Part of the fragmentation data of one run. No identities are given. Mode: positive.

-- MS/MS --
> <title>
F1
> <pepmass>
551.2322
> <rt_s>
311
mz Relative
549.375 999
549.320 893
180.891 317
536.361 301
517.309 296
399.297 291
538.487 285
227.170 280
233.111 275
506.713 275
191.103 259
247.069 259
373.974 259
341.204 248
381.108 248
548.306 248
313.139 243
412.217 238
415.200 238
178.089 227
536.301 222
323.264 217
365.232 217
548.362 217
331.086 211
529.529 211
341.244 206
427.167 206
390.222 201
476.582 201
504.699 201
249.148 196
333.201 196
419.286 196
526.994 196
549.134 196

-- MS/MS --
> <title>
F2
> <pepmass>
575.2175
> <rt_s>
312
mz Relative
387.231 999
557.324 939
227.127 653
388.246 456
206.821 379
415.238 351
262.081 335
476.238 335
214.154 302
319.158 285
369.239 280
416.239 280
540.318 280
573.292 274
405.268 269
243.172 263
555.364 258
363.207 252
270.924 247
434.150 247
526.510 247
125.094 241
359.232 241
219.140 236
247.138 236
276.204 236
503.778 236
125.841 230
327.179 230
539.321 230
539.361 230
181.084 225
400.228 225
447.227 225
474.095 225
493.269 225

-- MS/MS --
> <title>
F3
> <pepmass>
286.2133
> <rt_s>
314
mz Relative
268.265 999
269.267 189
238.260 157
270.269 120
173.157 91
191.200 91
156.023 86
251.235 78
116.072 73
250.259 73
251.071 73
119.089 70
268.310 70
114.080 68
251.134 68
225.179 66
112.026 65
131.003 62
239.271 62
171.196 58
240.235 52
250.249 49
197.042 47
157.953 44
192.982 34

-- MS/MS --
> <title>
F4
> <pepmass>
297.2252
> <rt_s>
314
mz Relative
254.885 999
98.976 819
141.104 803
268.271 786
249.176 770
129.097 753
241.202 737
184.185 721
282.243 672
111.086 655
239.185 655
153.140 639
201.164 639
113.849 623
123.044 623
236.080 623
160.136 606
257.261 606
175.198 590
105.066 573
239.065 573
183.146 524
262.197 524
295.245 524
107.087 508
181.073 492
219.169 492
279.198 492
153.088 475
280.190 475
283.086 459
228.103 360
275.259 295
160.189 131
195.114 131

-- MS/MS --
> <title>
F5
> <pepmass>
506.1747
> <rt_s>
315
mz Relative
503.343 999
504.340 617
393.308 484
503.311 458
113.026 350
233.883 344
503.276 331
198.133 325
125.092 318
187.089 318
449.312 318
426.295 312
383.295 299
298.196 286
321.163 286
365.015 286
185.131 280
387.213 280
504.260 274
504.295 274
231.137 267
363.829 267
251.159 261
287.344 261
379.114 255
291.118 248
437.233 248
189.177 235
237.108 235
485.385 223
127.155 216
319.695 210
447.218 210
269.272 204
371.342 197
504.430 197

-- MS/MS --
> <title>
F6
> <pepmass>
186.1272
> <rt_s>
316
mz Relative
128.105 999
171.105 708
143.960 639
136.100 592
170.980 558
100.991 534
101.030 534
124.088 523
170.080 511
142.123 500
145.104 465
97.931 453
111.115 441
108.082 406
141.083 406
154.124 395
115.969 372
183.138 337
123.847 186
163.962 139

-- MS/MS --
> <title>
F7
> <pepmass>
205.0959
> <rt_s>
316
mz Relative
186.168 999
176.126 460
174.077 388
129.095 355
122.103 348
170.010 329
187.146 322
105.029 315
119.091 250
114.971 237
145.015 237
184.955 191

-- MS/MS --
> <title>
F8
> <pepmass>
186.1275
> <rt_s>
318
mz Relative
156.140 999
170.176 805
107.970 761
142.120 746
114.091 671
130.094 656
162.863 656
165.008 552
128.104 537
145.961 537
125.986 522
139.072 507
170.016 507
163.944 462
131.038 447
142.023 343
182.151 149

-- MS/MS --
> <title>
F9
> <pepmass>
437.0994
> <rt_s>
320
mz Relative
435.282 999
341.266 757
410.747 703
122.035 626
323.937 615
273.140 571
285.727 571
423.137 571
339.229 549
253.115 538
325.939 527
377.191 527
121.034 516
137.040 494
275.199 494
209.051 483
389.236 483
201.193 461
229.090 461
265.151 461
410.360 461
273.051 450
300.704 450
351.194 450
417.324 450
435.233 450
283.961 439
377.980 439
387.123 439
189.172 417
307.146 417
298.981 406
415.160 406
76.049 395
183.173 395
284.712 395

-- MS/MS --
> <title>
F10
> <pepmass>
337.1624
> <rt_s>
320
mz Relative
335.218 999
321.270 293
141.983 267
239.748 267
308.309 261
335.180 235
151.005 223
75.030 216
256.228 204
229.072 165
154.033 127
259.157 127
111.147 114
135.117 45

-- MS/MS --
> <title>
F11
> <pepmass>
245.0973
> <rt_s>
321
mz Relative
241.230 999
160.051 927
243.141 927
164.996 872
205.126 854
212.089 836
227.017 818
243.293 799
135.004 781
132.081 745
93.050 709
178.131 709
243.100 672
229.126 636
209.025 618
226.202 618
184.152 400
225.894 273
149.118 164
226.939 164

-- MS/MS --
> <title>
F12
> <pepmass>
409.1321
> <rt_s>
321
mz Relative
407.244 999
406.349 612
407.358 406
347.074 393
135.002 339
367.208 326
154.068 320
349.194 320
209.174 306
347.990 300
388.271 300
229.163 286
257.047 286
390.254 280
407.193 280
164.115 273
249.145 260
320.201 260
333.197 246
371.139 246
165.024 240
364.141 240
395.714 240
270.276 233
320.087 233
177.055 213
406.259 213
309.208 193
357.213 193
394.274 193
171.099 186
306.787 186
315.302 166
239.791 160
406.800 153

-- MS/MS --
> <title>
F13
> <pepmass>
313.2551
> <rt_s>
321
mz Relative
268.265 999
253.141 500
135.117 431
281.835 294
265.138 278
292.155 242
237.008 238
107.970 234
269.269 234
271.042 221
185.050 214
261.215 214
261.186 205
186.866 201
191.817 197
165.128 189
221.118 185
111.046 181
159.116 181
211.070 181
275.199 181
206.781 177
279.232 177
82.017 173
142.938 173
196.107 169
204.948 169
205.897 169
311.163 169
190.983 165
263.753 165
272.259 165
149.011 161
270.158 161
295.221 161

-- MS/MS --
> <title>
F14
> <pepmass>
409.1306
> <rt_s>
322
mz Relative
407.242 999
406.350 530
387.691 469
314.165 454
93.012 409
317.205 409
329.213 394
390.089 394
169.119 371
225.117 371
225.197 371
377.257 371
267.196 363
325.181 348
395.247 348
277.187 333
366.332 333
249.142 325
297.338 325
326.698 325
271.088 318
109.096 288
278.946 288
354.162 288
172.861 273
406.973 265
353.267 257
270.289 242
391.202 242
263.110 235
242.183 212
190.115 204
391.238 204
325.275 197
406.259 189
209.941 174

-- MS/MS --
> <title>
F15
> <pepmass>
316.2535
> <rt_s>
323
mz Relative
299.218 999
314.328 922
279.159 756
269.271 743
187.135 717
121.098 653
203.106 615
300.304 602
210.154 589
254.038 576
312.218 576
193.978 563
254.260 551
108.136 487
296.234 474
277.187 461
212.219 435
260.197 435
268.264 435
314.042 435
203.188 423
149.053 371
280.241 333
313.333 333
100.968 295
137.135 269
281.889 243
84.864 192
277.940 166
203.128 77

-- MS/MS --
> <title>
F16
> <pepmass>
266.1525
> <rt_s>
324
mz Relative
264.202 999
192.079 630
232.231 630
116.985 571
171.084 571
249.223 559
244.147 500
190.128 475
160.199 452
237.026 452
253.074 416
120.995 404
137.035 392
177.007 392
246.197 392
211.970 297
239.893 285
233.196 273
173.222 226
193.031 178
244.931 155

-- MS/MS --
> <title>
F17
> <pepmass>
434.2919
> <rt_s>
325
mz Relative
237.150 999
369.699 594
366.304 558
306.143 504
167.039 495
344.147 486
107.050 477
317.156 477
432.250 459
132.100 450
247.755 450
375.214 423
356.224 396
389.177 369
196.866 351
335.216 351
284.297 333
135.083 324
431.327 324
306.223 315
416.377 315
362.881 306
417.242 306
372.348 297
431.236 297
273.173 288
238.148 279
415.251 270
397.216 261
209.189 243
431.265 234
391.186 216
421.236 216

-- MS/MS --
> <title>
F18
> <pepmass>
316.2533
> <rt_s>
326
mz Relative
314.325 999
105.072 490
296.295 480
133.075 460
188.106 441
223.108 441
243.140 421
102.089 411
263.110 362
158.098 343
245.065 333
301.223 304
107.083 235
201.241 137
302.054 137
314.091 118

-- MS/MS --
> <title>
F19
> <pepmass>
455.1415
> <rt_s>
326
mz Relative
414.300 999
282.949 945
452.276 928
413.175 856
428.282 856
453.337 838
212.045 820
453.161 820
404.175 803
191.139 767
227.064 767
452.672 767
179.102 749
452.190 749
408.202 731
195.119 714
283.019 714
129.092 696
437.308 696
416.279 678
105.072 660
175.105 660
128.066 642
453.231 642
227.133 625
453.278 625
353.252 607
164.988 589
214.058 589
121.043 571
195.183 571
315.083 553
273.150 535
330.196 517
341.046 500
408.166 500

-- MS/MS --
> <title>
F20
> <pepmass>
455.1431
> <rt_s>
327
mz Relative
453.243 999
453.210 765
453.271 642
139.076 632
163.122 591
187.135 571
446.251 560
192.984 551
453.331 540
395.253 489
421.988 489
344.325 479
399.249 479
227.119 469
452.266 469
327.179 459
283.156 448
383.151 448
415.265 448
440.293 448
125.057 438
140.047 438
171.029 438
436.334 438
173.139 428
339.174 428
353.207 428
409.260 428
407.695 418
445.831 418
207.010 408
307.199 408
318.238 408
259.308 397
411.240 397
205.090 387

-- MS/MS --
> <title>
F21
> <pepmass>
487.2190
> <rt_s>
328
mz Relative
485.299 999
453.322 832
420.705 593
424.317 572
106.972 552
253.023 500
385.249 500
327.205 489
265.190 479
119.087 468
394.175 437
196.997 427
445.238 427
172.007 416
214.073 416
438.270 416
484.320 406
158.902 395
287.247 395
305.165 395
395.021 395
457.053 395
294.790 385
421.007 385
193.123 364
196.085 364
270.813 364
311.213 364
427.319 364
365.106 354
414.167 354
223.064 343
340.146 343
463.183 323
275.163 312
377.233 312

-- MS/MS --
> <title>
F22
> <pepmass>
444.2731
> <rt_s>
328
mz Relative
325.273 999
326.910 934
441.379 934
145.102 884
167.106 884
413.171 851
355.219 770
384.859 704
402.113 704
239.163 688
442.304 688
181.052 672
369.206 672
340.910 639
427.319 639
114.091 622
311.866 622
327.291 622
328.188 622
383.139 606
91.055 557
264.901 557
347.311 557
313.104 524
395.457 524
203.142 508
211.061 491
224.070 491
385.246 475
323.103 442
326.277 442
442.371 442
307.984 327
164.837 311
247.082 311
389.295 311

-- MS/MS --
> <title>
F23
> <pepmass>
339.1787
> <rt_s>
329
mz Relative
337.104 999
303.204 710
222.155 686
337.267 650
250.110 638
337.201 638
283.120 626
323.235 626
337.236 602
277.177 590
167.106 566
279.209 530
133.064 518
304.265 506
267.190 457
127.151 421
272.699 421
114.023 409
245.998 385
295.991 385
273.173 361
300.200 361
323.339 337
326.003 229
237.099 156
208.128 144
115.914 108

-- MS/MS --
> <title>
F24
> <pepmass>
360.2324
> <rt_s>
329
mz Relative
288.854 999
213.087 982
227.068 931
255.231 864
229.072 829
205.047 813
307.265 795
150.111 779
220.864 762
242.297 728
343.247 728
201.150 677
132.860 626
227.125 576
132.053 559
342.322 559
345.160 542
288.023 491
312.985 491
191.836 474
299.156 474
250.088 457
303.200 440
319.191 406
265.121 305
339.959 305

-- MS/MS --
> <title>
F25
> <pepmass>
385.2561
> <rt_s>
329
mz Relative
383.255 999
382.307 856
365.226 845
383.201 768
383.294 702
133.098 615
225.066 593
323.127 582
345.064 560
334.259 538
351.175 538
122.973 527
343.140 527
372.705 516
383.320 483
337.015 439
349.153 439
366.241 439
143.083 428
360.077 428
367.277 428
186.154 417
170.805 406
275.199 395
191.106 384
282.294 384
175.111 373
211.206 373
255.146 362
285.075 351
293.105 351
353.230 351
369.228 351
243.116 340
352.291 329

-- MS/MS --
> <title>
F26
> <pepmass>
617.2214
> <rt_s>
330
mz Relative
300.293 999
282.281 597
582.343 565
599.366 489
338.108 386
149.135 353
199.126 348
410.288 299
329.397 293
499.050 293
397.222 288
349.890 282
147.985 266
477.273 261
581.340 255
229.096 250
231.107 250
461.322 250
227.071 244
615.402 244
259.112 239
337.108 233
375.210 233
579.353 233
417.251 228
495.141 228
502.341 228
242.080 223
482.273 223
133.089 217
283.284 217
301.289 217
126.002 212
435.275 212
235.093 206
411.232 206

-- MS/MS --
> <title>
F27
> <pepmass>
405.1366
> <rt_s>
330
mz Relative
337.108 999
320.141 585
300.079 549
364.669 504
338.863 495
249.151 486
291.074 486
398.748 459
153.025 450
373.705 450
397.188 450
165.093 441
364.707 441
285.005 423
196.127 405
344.129 396
384.718 396
337.136 387
389.221 351
256.005 342
365.144 342
229.087 333
338.111 324
339.104 324
255.044 315
403.212 315
386.817 306
271.019 297
301.121 297
221.121 288
403.276 288
399.329 279
378.223 261
306.212 252
403.248 234
243.141 207

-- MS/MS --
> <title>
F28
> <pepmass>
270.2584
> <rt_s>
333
mz Relative
159.194 999
128.948 823
128.066 749
210.120 661
238.155 646
211.209 573
228.266 544
111.040 456
268.160 456
213.119 382
178.076 353
209.123 294
141.959 176

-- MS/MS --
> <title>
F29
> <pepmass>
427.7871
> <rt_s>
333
mz Relative
346.139 999
419.865 449
364.148 394
225.203 374
343.122 353
203.151 347
240.912 333
311.132 326
356.845 326
114.103 320
305.115 320
275.199 313
375.878 313
318.150 306
384.196 306
105.009 299
173.078 292
227.056 292
277.094 292
365.829 292
114.140 285
255.168 285
136.920 279
99.079 272
411.232 272
323.123 265
382.150 265
425.285 265
304.710 258
341.248 258
425.753 258
419.371 251
301.260 245
341.142 245
371.082 245
383.174 245

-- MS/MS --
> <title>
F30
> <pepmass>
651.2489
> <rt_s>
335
mz Relative
337.112 999
648.868 702
565.289 690
382.185 666
647.460 642
393.224 607
467.343 595
295.916 583
494.132 571
136.924 559
305.109 559
312.795 559
313.124 559
359.168 547
649.335 523
275.166 511
448.259 500
564.291 500
172.103 476
307.192 476
464.272 476
471.313 476
491.317 476
649.437 476
209.151 464
285.206 464
611.414 464
338.112 452
366.172 452
390.195 452
412.237 452
609.340 452
233.154 440
311.122 440
349.202 440
361.230 440

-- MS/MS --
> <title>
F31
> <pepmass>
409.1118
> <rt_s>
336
mz Relative
133.108 999
376.321 765
407.238 765
151.113 702
406.303 702
407.297 702
305.099 687
325.149 687
366.176 640
391.292 640
382.333 609
126.033 593
201.148 593
263.132 593
267.991 593
359.217 593
389.272 562
286.077 546
287.267 530
341.226 530
344.136 530
125.097 515
407.194 515
305.127 484
361.223 484
373.097 406
390.262 406
237.175 375
351.161 359
377.222 359
404.035 296
327.061 234
315.663 218
315.769 218

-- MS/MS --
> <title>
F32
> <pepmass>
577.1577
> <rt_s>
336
mz Relative
311.127 999
379.219 312
312.130 308
142.940 300
235.154 217
253.137 213
575.326 209
107.050 205
227.125 205
173.152 201
361.196 197
547.307 197
557.368 197
100.129 190
377.264 190
397.180 186
575.398 186
267.027 182
313.108 182
505.723 182
573.328 182
367.266 178
480.282 178
543.366 178
316.161 174
556.311 170
560.365 170
521.568 166
337.106 162
371.243 162
313.144 158
331.202 158
245.137 154
246.141 154
248.250 154
267.157 154

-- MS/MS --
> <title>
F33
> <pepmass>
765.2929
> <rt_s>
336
mz Relative
763.419 999
763.461 941
727.392 720
481.277 674
737.743 650
720.386 616
395.203 604
706.253 569
763.441 557
245.991 546
734.395 546
529.218 534
607.366 523
762.455 523
146.187 511
601.368 511
689.383 511
762.396 511
375.353 500
475.227 500
343.137 476
649.345 476
679.377 476
235.130 464
438.199 464
744.493 464
275.127 453
278.853 453
331.195 453
673.270 453
80.988 441
155.065 441
379.251 441
596.361 441
656.423 441
424.243 430

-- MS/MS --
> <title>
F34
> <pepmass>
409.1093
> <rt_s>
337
mz Relative
407.227 999
356.672 953
369.137 892
145.111 800
155.082 753
167.083 723
294.254 723
407.196 676
385.308 630
406.760 630
211.133 615
303.100 615
305.054 615
341.358 584
307.192 569
407.258 569
343.133 553
140.920 523
202.134 523
227.065 507
322.999 507
314.705 492
370.446 492
338.343 476
368.174 476
325.124 461
406.925 461
389.232 215

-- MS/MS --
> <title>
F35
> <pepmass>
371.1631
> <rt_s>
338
mz Relative
268.265 999
255.232 966
369.268 494
227.132 413
228.137 315
95.087 299
97.112 299
168.132 299
259.180 293
283.100 277
311.136 277
369.309 271
318.086 266
369.103 255
109.103 250
213.154 239
255.070 239
269.273 239
356.240 239
324.113 228
275.206 223
368.709 223
371.162 223
295.231 217
354.375 206
127.113 201
265.157 201
136.047 195
312.126 195
278.212 190
310.304 190
362.067 190
182.090 179
280.194 179
271.006 125

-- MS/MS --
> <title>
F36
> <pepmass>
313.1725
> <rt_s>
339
mz Relative
311.125 999
311.219 517
295.227 494
253.112 329
285.012 329
211.070 290
240.047 290
268.264 261
178.052 250
239.173 250
280.711 244
109.103 238
227.058 238
187.806 233
209.154 233
269.260 233
277.161 233
147.115 227
165.134 227
298.311 221
150.065 216
235.176 210
272.190 210
295.190 210
149.058 193
279.242 193
293.153 193
311.190 193
281.802 182
297.204 182
142.940 176
254.939 165
181.055 159

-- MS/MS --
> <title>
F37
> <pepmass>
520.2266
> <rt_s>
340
mz Relative
125.000 999
295.224 823
184.074 754
472.299 578
211.171 548
358.079 529
500.340 509
190.167 490
503.314 480
483.139 470
245.217 450
337.111 450
405.192 450
93.067 431
277.147 431
356.288 431
414.973 431
263.242 421
323.193 421
518.302 421
112.847 411
151.147 411
254.765 411
495.261 411
241.920 401
517.263 401
337.278 392
349.194 382
480.997 382
337.212 372
355.121 362
429.156 362
436.297 362
459.972 362
110.098 353
335.307 353

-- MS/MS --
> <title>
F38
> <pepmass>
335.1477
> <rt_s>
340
mz Relative
333.201 999
317.142 649
95.086 577
163.071 577
232.097 577
322.081 566
269.171 546
324.034 505
149.094 484
245.019 484
284.978 474
333.160 443
314.070 422
292.979 412
290.901 402
277.174 391
333.244 391
304.231 371
333.332 371
333.099 350
278.053 340
332.224 340
299.986 309
274.220 299
333.055 299
275.137 237
323.361 206
277.025 196
150.063 165
243.007 144

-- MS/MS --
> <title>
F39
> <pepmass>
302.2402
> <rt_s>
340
mz Relative
300.322 999
284.297 680
146.105 568
173.133 508
254.281 422
247.217 405
300.290 405
180.856 396
226.217 379
255.229 379
282.278 379
242.982 353
252.302 353
261.144 319
244.997 301
246.907 293
272.262 284
267.173 276
283.277 276
281.024 267
178.158 258
217.109 241
282.139 207
300.193 190
286.296 172

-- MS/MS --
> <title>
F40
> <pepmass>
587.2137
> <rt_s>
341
mz Relative
570.333 999
569.329 859
584.376 579
227.131 569
271.199 560
331.148 560
201.159 542
497.176 523
199.132 514
240.998 504
399.290 495
135.080 486
108.092 467
397.234 439
439.366 429
124.042 411
585.299 402
256.821 392
417.251 392
520.283 392
585.400 392
143.107 383
171.100 383
183.179 383
257.168 383
262.890 383
183.103 373
223.082 373
381.216 355
398.284 355
472.273 355
421.073 327
498.917 327
542.314 327
567.345 327
493.106 318

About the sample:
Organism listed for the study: Homo sapiens
Acquired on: maXis
Preparation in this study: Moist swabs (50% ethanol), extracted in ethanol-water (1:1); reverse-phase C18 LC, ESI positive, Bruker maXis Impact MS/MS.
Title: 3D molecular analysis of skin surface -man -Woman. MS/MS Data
